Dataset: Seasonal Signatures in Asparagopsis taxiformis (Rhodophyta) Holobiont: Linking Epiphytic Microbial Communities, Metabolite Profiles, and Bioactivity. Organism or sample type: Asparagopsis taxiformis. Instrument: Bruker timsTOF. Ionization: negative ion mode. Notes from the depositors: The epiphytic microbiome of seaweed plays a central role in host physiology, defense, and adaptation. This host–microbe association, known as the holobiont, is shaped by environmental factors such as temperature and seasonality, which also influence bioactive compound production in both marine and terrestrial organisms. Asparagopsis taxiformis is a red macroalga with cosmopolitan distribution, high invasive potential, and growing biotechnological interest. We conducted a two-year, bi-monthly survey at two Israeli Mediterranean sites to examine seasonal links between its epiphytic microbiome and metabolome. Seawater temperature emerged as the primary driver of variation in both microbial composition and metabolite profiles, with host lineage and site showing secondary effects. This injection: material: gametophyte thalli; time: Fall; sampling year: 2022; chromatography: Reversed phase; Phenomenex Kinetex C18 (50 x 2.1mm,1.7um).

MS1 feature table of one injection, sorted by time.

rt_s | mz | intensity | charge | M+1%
448 | 485.2741 | 9.5e3 | 1 | 23
448 | 227.2021 | 5.8e3 | - | -
448 | 509.2971 | 4.2e3 | - | -
449 | 683.2297 | 5.6e3 | 1 | 34
450 | 661.2459 | 1.3e4 | 1 | 32
450 | 337.2058 | 7.3e3 | - | -
450 | 213.1861 | 6.5e3 | - | -
450 | 367.2313 | 4.8e3 | - | -
450 | 457.7412 | 4.3e3 | - | -
452 | 537.3075 | 9.4e3 | 1 | 38
452 | 653.3760 | 6.7e3 | - | -
452 | 597.3291 | 6.4e3 | 1 | 44
452 | 713.3972 | 4.7e3 | - | -
456 | 569.6222 | 2.0e4 | - | -
456 | 393.2324 | 4.3e3 | - | -
457 | 707.2510 | 7.4e3 | 1 | 34
457 | 337.2388 | 4.4e3 | - | -
458 | 489.3068 | 2.2e4 | 1 | 30
458 | 549.3285 | 1.9e4 | 1 | 28
458 | 297.2438 | 6.4e3 | 1 | 22
458 | 511.2888 | 4.5e3 | - | -
459 | 473.2825 | 1.5e4 | 1 | 38
459 | 381.2321 | 3.9e3 | - | -
461 | 417.2107 | 7.6e3 | 1 | 26
462 | 419.2472 | 4.2e3 | - | -
465 | 623.4163 | 4.8e3 | 1 | 32
465 | 321.2108 | 4.2e3 | - | -
466 | 299.2020 | 1.0e5 | 1 | 21
467 | 477.3072 | 4.0e3 | - | -
470 | 539.3223 | 9.4e3 | 1 | 32
470 | 759.2012 | 8.4e3 | 1 | 39
470 | 599.3438 | 7.4e3 | 1 | 38
470 | 699.1801 | 6.6e3 | 1 | 38
470 | 184.8637 | 4.5e3 | - | -
472 | 239.2019 | 9.2e3 | - | -
472 | 515.3225 | 4.7e3 | - | -
472 | 575.3434 | 4.4e3 | - | -
473 | 233.1548 | 1.4e4 | 1 | 19
476 | 711.2019 | 4.1e3 | - | -
479 | 227.2020 | 3.1e5 | 1 | 16
479 | 301.2177 | 5.1e3 | - | -
480 | 513.3054 | 2.3e4 | 1 | 28
480 | 535.2873 | 4.6e3 | - | -
483 | 579.0507 | 8.1e3 | - | -
485 | 623.3217 | 7.7e3 | - | -
486 | 277.2180 | 6.7e3 | 1 | 22
486 | 528.1847 | 4.5e3 | - | -
488 | 491.3232 | 8.9e5 | 1 | 27
488 | 551.3445 | 8.4e5 | 1 | 31
488 | 537.3290 | 1.6e5 | 1 | 29
488 | 255.2334 | 5.5e4 | 1 | 16
488 | 527.2999 | 5.3e4 | 1 | 30
488 | 619.2359 | 2.5e4 | 1 | 29
488 | 253.0935 | 1.3e4 | - | -
488 | 983.6533 | 1.2e4 | - | -
488 | 141.0172 | 5.4e3 | - | -
488 | 573.3260 | 5.4e3 | 1 | 44
488 | 571.2270 | 5.2e3 | - | -
488 | 571.2500 | 5.0e3 | 1 | 27
488 | 443.3117 | 4.3e3 | - | -
488 | 554.3191 | 4.0e3 | - | -
488 | 235.0828 | 3.9e3 | - | -
489 | 327.2913 | 5.2e3 | - | -
491 | 449.2225 | 1.2e4 | 2 | 42
491 | 761.2178 | 5.2e3 | 1 | 37
491 | 461.3313 | 4.3e3 | - | -
493 | 525.3262 | 1.6e4 | - | -
493 | 701.1960 | 4.1e3 | - | -
495 | 735.2831 | 1.8e4 | 1 | 36
495 | 675.2618 | 6.9e3 | - | -
497 | 205.1601 | 1.8e5 | 1 | 16
497 | 577.3602 | 8.1e4 | 1 | 33
497 | 517.3389 | 7.8e4 | 1 | 31
497 | 563.3443 | 1.6e4 | 1 | 34
497 | 553.3158 | 9.8e3 | - | -
497 | 539.3225 | 6.1e3 | 1 | 38
497 | 645.2512 | 4.5e3 | - | -
499 | 281.2490 | 1.6e4 | 1 | 22
501 | 253.2178 | 1.8e5 | 1 | 17
501 | 449.3312 | 2.3e4 | 1 | 24
501 | 301.2179 | 1.8e4 | - | -
501 | 635.2282 | 7.0e3 | - | -
501 | 643.0585 | 4.1e3 | - | -
502 | 527.3416 | 3.5e4 | 1 | 33
502 | 291.1971 | 1.3e4 | - | -
503 | 456.2303 | 4.4e3 | - | -
505 | 535.1727 | 4.7e3 | - | -
506 | 303.2333 | 1.3e4 | 1 | 23
506 | 495.3159 | 5.9e3 | - | -
507 | 603.3756 | 5.7e3 | - | -
507 | 543.3542 | 5.1e3 | - | -
508 | 241.2176 | 1.8e5 | 1 | 17
508 | 475.3468 | 1.0e4 | 1 | 30
511 | 414.9066 | 2.2e4 | - | -
511 | 463.2889 | 1.0e4 | - | -
511 | 531.2915 | 7.9e3 | - | -
511 | 770.9522 | 4.8e3 | - | -
511 | 289.1815 | 4.4e3 | - | -
513 | 279.2335 | 1.1e5 | 1 | 19
513 | 353.3066 | 3.0e4 | 1 | 24
513 | 739.2334 | 8.7e3 | - | -
513 | 768.9539 | 5.3e3 | - | -
513 | 679.2125 | 5.0e3 | - | -
514 | 541.3577 | 9.5e3 | 1 | 32
516 | 579.3397 | 2.6e4 | 1 | 31
516 | 519.3181 | 1.6e4 | 1 | 30
516 | 501.3073 | 9.3e3 | - | -
516 | 565.3237 | 7.4e3 | - | -
516 | 433.3329 | 5.9e3 | - | -
516 | 489.3628 | 5.5e3 | - | -
519 | 301.2178 | 5.4e4 | 1 | 23
521 | 439.3069 | 1.2e4 | 1 | 28
521 | 484.3061 | 7.9e3 | - | -
523 | 477.3045 | 9.3e4 | 1 | 31
523 | 477.3623 | 1.5e4 | 1 | 33
523 | 531.2914 | 4.9e3 | - | -
525 | 305.1979 | 6.6e4 | 1 | 24
525 | 465.3045 | 5.5e4 | 1 | 27
525 | 605.3546 | 1.4e4 | 1 | 39
525 | 395.2440 | 6.4e3 | - | -
525 | 545.3330 | 6.2e3 | - | -
525 | 351.2034 | 4.9e3 | 1 | 26
525 | 395.3278 | 4.9e3 | - | -
525 | 591.3390 | 4.3e3 | - | -
527 | 267.2333 | 4.4e4 | 1 | 18
527 | 351.2907 | 1.7e4 | 1 | 23
527 | 412.3436 | 1.4e4 | - | -
527 | 352.3225 | 1.1e4 | - | -
527 | 679.3905 | 9.8e3 | 1 | 38
527 | 669.4579 | 4.1e3 | - | -
527 | 284.2602 | 4.0e3 | - | -
528 | 579.3751 | 2.8e4 | 1 | 32
528 | 519.3548 | 2.3e4 | 1 | 30
528 | 690.2840 | 1.0e4 | 1 | 33
528 | 565.3599 | 8.5e3 | - | -
528 | 555.3306 | 4.4e3 | - | -
530 | 305.2488 | 5.0e3 | - | -
532 | 479.3203 | 2.0e5 | 1 | 30
532 | 447.3485 | 4.5e3 | - | -
535 | 695.4230 | 1.6e4 | - | -
535 | 672.2939 | 5.0e3 | 1 | 35
535 | 681.4072 | 4.6e3 | - | -
535 | 635.4052 | 4.3e3 | - | -
537 | 255.2334 | 4.0e6 | 1 | 17
537 | 585.5290 | 6.8e4 | 1 | 42
537 | 329.2887 | 5.6e4 | 1 | 26
537 | 491.3209 | 1.9e4 | 1 | 34
537 | 561.4383 | 1.1e4 | 1 | 35
537 | 729.6258 | 9.6e3 | 1 | 52
537 | 896.5439 | 5.4e3 | - | -
537 | 663.5047 | 5.2e3 | 1 | 44
537 | 323.2207 | 5.2e3 | - | -
539 | 743.4592 | 1.6e4 | - | -
539 | 785.4518 | 1.3e4 | 1 | 52
539 | 773.4699 | 1.0e4 | - | -
539 | 590.4469 | 9.3e3 | - | -
539 | 658.2780 | 6.5e3 | - | -
541 | 355.3224 | 1.2e5 | 1 | 24
541 | 549.3836 | 7.5e3 | - | -
541 | 651.4482 | 4.4e3 | - | -
541 | 983.4065 | 4.0e3 | - | -
543 | 493.3359 | 5.2e4 | 1 | 35
543 | 707.4414 | 1.8e4 | - | -
544 | 680.3188 | 6.2e3 | 1 | 37
546 | 303.2336 | 1.0e5 | 1 | 22
546 | 633.5292 | 6.6e3 | - | -
546 | 516.2886 | 4.8e3 | - | -
548 | 721.4573 | 2.4e4 | 1 | 41
548 | 505.3938 | 8.5e3 | - | -
550 | 281.2492 | 1.1e6 | 1 | 20
550 | 655.4225 | 5.6e4 | 1 | 41
550 | 611.5445 | 2.8e4 | 1 | 48
550 | 563.3994 | 1.4e4 | 1 | 31
550 | 331.0571 | 1.3e4 | - | -
550 | 755.6405 | 4.7e3 | 1 | 50
552 | 461.3639 | 1.9e4 | 1 | 30
552 | 787.4682 | 1.8e4 | 1 | 41
552 | 295.2648 | 1.5e4 | 1 | 24
552 | 921.3895 | 1.5e4 | 1 | 45
552 | 604.4628 | 1.1e4 | - | -
554 | 737.4519 | 1.9e5 | 1 | 40
554 | 604.4274 | 1.2e4 | - | -
554 | 649.4327 | 1.1e4 | - | -
554 | 869.5092 | 5.4e3 | 1 | 44
554 | 479.3567 | 4.1e3 | - | -
556 | 695.3122 | 3.1e4 | 1 | 38
556 | 681.2975 | 1.2e4 | - | -
556 | 499.3646 | 5.3e3 | - | -
556 | 590.4464 | 5.0e3 | - | -
558 | 763.4670 | 9.3e4 | 1 | 45
560 | 467.2870 | 3.2e4 | 1 | 34
560 | 415.3066 | 3.1e4 | 1 | 27
560 | 443.2425 | 2.1e4 | 1 | 34
560 | 606.4419 | 1.7e4 | - | -
560 | 401.2910 | 7.6e3 | - | -
560 | 813.4833 | 6.2e3 | 1 | 56
561 | 577.4145 | 1.8e4 | 1 | 40
561 | 307.2647 | 9.2e3 | 1 | 24
561 | 574.4513 | 9.2e3 | 1 | 43
561 | 925.3393 | 7.9e3 | - | -
561 | 845.3907 | 7.2e3 | 1 | 40
561 | 843.3927 | 6.9e3 | - | -
563 | 407.2657 | 1.0e5 | 1 | 28
563 | 789.4826 | 1.5e4 | 1 | 48
563 | 172.9107 | 1.2e4 | - | -
563 | 589.4150 | 6.7e3 | - | -
563 | 771.4910 | 5.5e3 | - | -
565 | 269.2488 | 3.2e5 | 1 | 19
565 | 751.4667 | 1.4e4 | - | -
565 | 599.5443 | 1.3e4 | 1 | 39
565 | 618.4417 | 8.9e3 | - | -
565 | 997.4212 | 8.7e3 | 1 | 54
567 | 839.4978 | 1.4e5 | 1 | 48
569 | 453.2712 | 2.4e4 | 1 | 36
571 | 561.4198 | 1.1e4 | - | -
571 | 735.4532 | 8.8e3 | 1 | 45
571 | 305.2485 | 6.3e3 | - | -
571 | 572.4358 | 5.6e3 | - | -
571 | 691.4556 | 4.4e3 | - | -
571 | 815.4927 | 4.3e3 | - | -
573 | 591.4301 | 6.4e4 | 1 | 37
573 | 658.2772 | 2.7e4 | 1 | 29
573 | 1001.3709 | 2.0e4 | 1 | 55
573 | 547.4043 | 2.0e4 | 1 | 34
573 | 949.4200 | 1.8e4 | 1 | 51
573 | 672.2929 | 1.7e4 | 1 | 26
573 | 242.1765 | 1.2e4 | - | -
573 | 157.1236 | 7.2e3 | - | -
573 | 715.4582 | 4.2e3 | 1 | 52
576 | 765.4823 | 1.7e6 | 1 | 42
576 | 881.4927 | 1.3e4 | 1 | 45
576 | 633.4764 | 1.1e4 | 1 | 43
576 | 470.9686 | 9.8e3 | - | -
576 | 817.4971 | 8.9e3 | - | -
576 | 720.2958 | 5.7e3 | - | -
580 | 791.4982 | 1.1e5 | 1 | 43
580 | 841.5131 | 3.5e4 | 1 | 52
580 | 575.4348 | 2.7e4 | 1 | 34
580 | 567.3905 | 1.0e4 | 1 | 45
580 | 573.4196 | 9.1e3 | - | -
582 | 295.2645 | 1.2e5 | 1 | 21
582 | 600.4667 | 5.1e3 | - | -
582 | 625.5594 | 3.9e3 | - | -
584 | 561.4197 | 4.5e4 | 1 | 34
584 | 223.0284 | 7.0e3 | - | -
584 | 339.3271 | 6.0e3 | - | -
586 | 369.3011 | 2.4e4 | 1 | 28
586 | 605.4462 | 1.3e4 | 1 | 39
586 | 509.2617 | 6.4e3 | - | -
588 | 686.3087 | 2.5e5 | 1 | 31
588 | 779.4977 | 2.3e4 | 1 | 43
588 | 640.3034 | 1.8e4 | 1 | 31
588 | 476.2759 | 9.5e3 | 1 | 27
588 | 496.2821 | 8.7e3 | 1 | 35
588 | 616.4619 | 8.2e3 | - | -
588 | 556.3012 | 6.8e3 | 1 | 37
590 | 700.3244 | 1.5e5 | 1 | 32
590 | 516.2882 | 2.2e4 | 1 | 28
590 | 680.3185 | 6.6e3 | 1 | 36
590 | 391.0215 | 6.2e3 | - | -
590 | 332.2972 | 6.2e3 | - | -
590 | 405.0372 | 5.8e3 | - | -
592 | 575.4356 | 1.5e5 | 1 | 35
592 | 658.2777 | 4.5e4 | 1 | 28
592 | 672.2933 | 2.8e4 | 1 | 29
592 | 488.2579 | 5.6e3 | 1 | 38
592 | 612.2726 | 4.8e3 | - | -
595 | 283.2647 | 1.9e6 | 1 | 19
595 | 613.5603 | 5.8e4 | 1 | 45
595 | 641.4431 | 1.1e4 | - | -
595 | 757.6569 | 9.7e3 | 1 | 68
595 | 693.4722 | 8.8e3 | - | -
597 | 383.3535 | 2.0e4 | 1 | 24
597 | 395.2440 | 4.2e3 | - | -
599 | 793.5147 | 3.7e5 | 1 | 46
599 | 383.3171 | 5.9e3 | - | -
601 | 819.5301 | 2.0e4 | 1 | 45
601 | 763.4844 | 1.1e4 | 1 | 43
601 | 749.4693 | 6.7e3 | - | -
603 | 309.2807 | 2.2e4 | 1 | 22
603 | 719.4874 | 1.3e4 | 1 | 39
603 | 629.4470 | 8.4e3 | - | -
603 | 619.4232 | 5.1e3 | - | -
605 | 589.4515 | 1.9e4 | 1 | 41
605 | 845.5290 | 6.1e3 | - | -
605 | 827.4949 | 5.6e3 | - | -
607 | 452.2949 | 4.8e3 | - | -
608 | 367.3586 | 2.2e4 | 1 | 26
608 | 507.4058 | 1.1e4 | - | -
610 | 441.2632 | 4.4e3 | 1 | 37
612 | 720.2965 | 8.6e3 | 1 | 31
612 | 643.4622 | 6.5e3 | 1 | 44
612 | 328.2858 | 6.0e3 | - | -
614 | 451.2933 | 1.5e4 | - | -
614 | 405.2865 | 9.2e3 | - | -
614 | 421.8327 | 8.3e3 | - | -
614 | 603.4671 | 8.2e3 | 1 | 39
614 | 815.4000 | 4.7e3 | - | -
614 | 575.4721 | 4.1e3 | - | -
616 | 311.2961 | 4.4e4 | - | -
618 | 375.2939 | 1.0e5 | - | -
618 | 670.5089 | 1.7e4 | 1 | 46
620 | 389.3095 | 2.2e5 | 1 | 28
620 | 377.2953 | 6.2e3 | 1 | 23
620 | 581.3588 | 5.9e3 | - | -
620 | 407.3531 | 4.7e3 | - | -
622 | 829.4164 | 6.2e3 | 1 | 51
622 | 525.3109 | 4.0e3 | - | -
624 | 686.3092 | 1.3e5 | 1 | 30
624 | 700.3248 | 7.2e4 | 1 | 34
624 | 376.2967 | 2.8e4 | - | -
624 | 821.5455 | 2.2e4 | 1 | 47
624 | 522.3931 | 1.3e4 | - | -
624 | 631.4618 | 9.9e3 | 1 | 47
624 | 214.8352 | 5.1e3 | - | -
625 | 655.4224 | 6.7e4 | 1 | 40
625 | 657.4776 | 5.0e4 | 1 | 45
625 | 297.2806 | 4.5e4 | 1 | 20
625 | 621.4377 | 1.6e4 | 1 | 42
625 | 607.4226 | 1.2e4 | 1 | 33
627 | 519.3911 | 3.9e5 | 1 | 38
627 | 683.4931 | 1.6e4 | 1 | 50
627 | 216.8332 | 1.0e4 | - | -
627 | 915.5989 | 6.3e3 | 1 | 67
629 | 829.5108 | 9.8e3 | 1 | 55
629 | 815.4969 | 6.9e3 | 1 | 45
629 | 591.4636 | 4.6e3 | 1 | 35
631 | 833.3657 | 8.8e3 | 1 | 42
631 | 633.4377 | 8.8e3 | 1 | 38
631 | 663.4882 | 8.7e3 | 1 | 50
631 | 218.8313 | 5.7e3 | - | -
631 | 619.4223 | 5.6e3 | 1 | 41
631 | 837.5733 | 5.3e3 | 1 | 64
633 | 645.4771 | 1.1e5 | 1 | 40
633 | 329.2888 | 9.1e4 | 1 | 27
633 | 668.3189 | 1.6e4 | 1 | 31
633 | 422.8401 | 1.4e4 | 2 | 55
633 | 682.3335 | 1.2e4 | 1 | 32
633 | 761.5436 | 7.6e3 | 1 | 45
633 | 827.5161 | 6.2e3 | - | -
633 | 182.9891 | 4.1e3 | - | -
633 | 823.5544 | 4.0e3 | 1 | 51
635 | 671.4927 | 6.8e4 | 1 | 44
637 | 449.2948 | 6.1e4 | 1 | 37
637 | 885.5586 | 4.9e4 | 1 | 50
637 | 871.5425 | 2.8e4 | 1 | 57
637 | 861.5131 | 1.1e4 | 1 | 48
637 | 831.6755 | 9.5e3 | 1 | 65
637 | 825.5383 | 5.7e3 | - | -
637 | 328.2857 | 4.0e3 | - | -
639 | 687.5790 | 3.3e5 | 1 | 53
639 | 617.4829 | 1.1e5 | - | -
639 | 579.3581 | 2.9e4 | 1 | 43
639 | 715.6101 | 1.3e4 | - | -
639 | 547.4224 | 1.0e4 | 1 | 40
639 | 723.4550 | 5.3e3 | - | -
639 | 734.3101 | 4.1e3 | 1 | 39
641 | 112.9857 | 2.5e4 | - | -
641 | 326.2709 | 2.4e4 | 1 | 23
641 | 435.8485 | 1.8e4 | 2 | 63
641 | 736.2898 | 5.8e3 | 1 | 38
641 | 344.2812 | 5.6e3 | 1 | 34
641 | 282.2809 | 5.6e3 | - | -
642 | 659.4934 | 6.7e4 | 1 | 43
642 | 721.5025 | 1.3e4 | 1 | 46
642 | 465.8589 | 4.2e3 | - | -
644 | 126.9051 | 4.8e5 | - | -
644 | 747.5198 | 2.0e4 | 1 | 46
644 | 549.3838 | 6.1e3 | - | -
644 | 732.2954 | 4.1e3 | - | -
646 | 773.5382 | 3.0e4 | 1 | 48
646 | 162.9828 | 1.2e4 | - | -
646 | 172.9110 | 5.6e3 | - | -
646 | 444.8535 | 5.2e3 | 2 | 75
646 | 534.3038 | 4.1e3 | - | -
648 | 713.4375 | 5.6e3 | - | -
648 | 718.5721 | 4.1e3 | 2 | 80
650 | 336.3278 | 6.0e4 | 1 | 27
650 | 396.3491 | 1.9e4 | - | -
650 | 409.0122 | 1.9e4 | 1 | 9
650 | 658.2926 | 1.3e4 | 1 | 33
650 | 578.2694 | 9.5e3 | 1 | 36
650 | 935.4133 | 8.8e3 | 1 | 52
650 | 307.1960 | 5.7e3 | - | -
650 | 802.5254 | 5.4e3 | - | -
652 | 718.3156 | 2.1e6 | 1 | 31
652 | 704.3000 | 9.3e5 | 1 | 31
652 | 312.2915 | 4.4e5 | 1 | 21
652 | 694.2712 | 2.1e5 | 1 | 29
652 | 635.4537 | 1.8e5 | 1 | 41
652 | 621.4380 | 1.3e5 | 1 | 41
652 | 677.5504 | 1.2e5 | 1 | 50
652 | 423.0280 | 8.8e4 | 1 | 11
652 | 611.4092 | 3.3e4 | 1 | 41
652 | 598.2761 | 2.4e4 | 1 | 30
652 | 365.1647 | 1.7e4 | 1 | 31
652 | 638.2881 | 8.5e3 | 1 | 31
652 | 705.5877 | 8.0e3 | 1 | 42
652 | 575.4329 | 7.6e3 | - | -
652 | 925.3865 | 5.3e3 | 1 | 48
